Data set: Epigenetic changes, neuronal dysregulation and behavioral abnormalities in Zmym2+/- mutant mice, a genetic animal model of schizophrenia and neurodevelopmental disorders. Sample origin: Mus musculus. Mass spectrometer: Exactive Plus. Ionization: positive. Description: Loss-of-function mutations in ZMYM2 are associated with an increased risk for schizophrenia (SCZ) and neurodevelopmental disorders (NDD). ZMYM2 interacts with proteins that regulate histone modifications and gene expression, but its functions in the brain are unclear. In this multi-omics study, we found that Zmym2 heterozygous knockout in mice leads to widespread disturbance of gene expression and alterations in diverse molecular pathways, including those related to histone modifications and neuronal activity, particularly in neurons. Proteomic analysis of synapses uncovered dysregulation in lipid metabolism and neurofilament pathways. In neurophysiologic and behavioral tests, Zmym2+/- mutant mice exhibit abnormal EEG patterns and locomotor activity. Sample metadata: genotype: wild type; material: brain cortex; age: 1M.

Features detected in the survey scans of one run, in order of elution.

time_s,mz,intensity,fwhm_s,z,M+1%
594,859.734,5.6e5,3,1,66
594,918.661,3.6e5,4,-,-
594,962.688,1.4e5,3,-,-
594,812.689,6.5e5,4,-,-
594,598.541,1.6e5,8,-,-
594,756.633,1.3e5,6,1,61
594,612.557,1.2e5,10,-,-
594,913.649,1.1e5,3,-,-
594,926.661,9.6e4,4,1,48
594,413.363,8.5e4,29,-,-
595,784.665,1.1e5,9,-,-
595,934.628,7.4e4,3,-,-
595,936.656,2.1e5,4,1,38
595,706.683,1.9e5,3,1,53
595,686.584,2.4e5,4,1,43
595,746.607,1.1e5,4,1,71
596,774.637,2.1e5,4,1,56
596,878.698,9.9e4,4,-,-
596,482.493,8.4e4,6,-,-
596,564.526,8.7e4,23,-,-
596,732.590,6.3e5,4,1,52
596,876.690,5.4e5,5,1,57
596,653.548,1.3e5,4,-,-
596,754.573,1.2e5,4,1,56
596,855.713,1.1e5,4,-,-
597,798.637,9.2e4,5,1,58
597,666.604,2.3e5,5,1,50
597,824.617,1.1e5,3,1,53
597,680.619,8.2e4,6,-,-
597,646.612,7.7e4,3,-,-
597,624.629,7.7e4,4,-,-
597,822.680,3.0e5,3,1,39
597,671.559,3.0e5,5,1,45
597,800.697,1.3e5,4,-,-
597,677.513,1.3e5,5,1,47
597,465.467,8.1e4,6,-,-
598,661.539,4.8e5,6,1,43
598,658.588,1.0e5,7,-,-
598,603.497,8.8e4,6,-,-
599,830.605,2.6e5,3,1,50
599,852.588,1.1e5,3,1,58
599,868.681,3.6e5,4,1,55
599,797.637,7.1e4,3,-,-
599,892.651,6.8e5,3,1,53
599,914.634,7.9e4,3,1,61
600,830.664,4.7e5,5,1,57
600,936.618,1.9e5,4,1,66
600,795.633,4.7e5,3,1,54
600,790.677,1.8e5,3,1,45
600,827.701,8.6e4,4,-,-
601,800.653,2.1e5,5,1,45
601,802.570,3.4e5,5,1,49
601,892.685,1.2e5,1,-,-
601,691.640,7.1e4,4,-,-
601,802.666,4.4e5,5,1,49
601,843.740,1.7e5,3,1,60
601,650.645,2.2e5,4,1,51
601,919.659,1.6e5,3,1,56
601,902.668,1.1e5,3,1,67
601,887.548,1.0e5,5,-,-
602,850.653,6.5e5,3,1,64
602,668.655,2.5e5,4,1,52
602,690.637,1.5e5,4,-,-
602,632.634,1.0e5,4,1,65
602,795.689,5.1e5,4,1,27
602,621.629,1.3e5,4,1,39
603,857.683,1.3e5,4,-,-
603,894.695,7.1e4,7,-,-
603,848.272,1.0e5,3,-,-
603,671.603,7.4e4,5,-,-
603,856.679,2.1e5,4,-,-
603,591.496,1.2e5,12,1,39
603,666.639,1.1e5,3,-,-
603,849.273,1.0e5,3,1,75
603,772.665,8.8e4,8,1,55
604,636.629,4.1e5,3,1,47
604,658.611,4.1e5,3,1,43
604,938.286,8.4e4,3,-,-
604,840.646,8.0e4,5,-,-
604,860.695,4.4e5,4,1,49
604,586.541,2.3e5,11,1,52
604,821.645,1.3e5,5,1,60
604,688.621,1.2e5,4,1,58
604,839.717,1.1e5,4,1,36
604,939.287,8.1e4,3,1,83
604,603.533,1.5e5,3,-,-
604,618.619,1.2e5,3,-,-
604,716.653,7.4e4,4,-,-
604,825.700,8.7e4,4,-,-
605,444.405,7.3e4,50,-,-
605,614.609,8.1e4,3,-,-
605,842.708,5.9e5,3,1,53
605,605.548,2.9e5,4,1,41
605,583.566,1.6e5,3,1,45
605,824.697,1.6e5,3,-,-
605,653.564,7.4e4,2,-,-
606,828.585,8.7e4,5,1,45
606,656.619,4.5e5,6,1,46
606,806.604,2.1e5,5,1,43
606,826.669,7.3e4,4,1,51
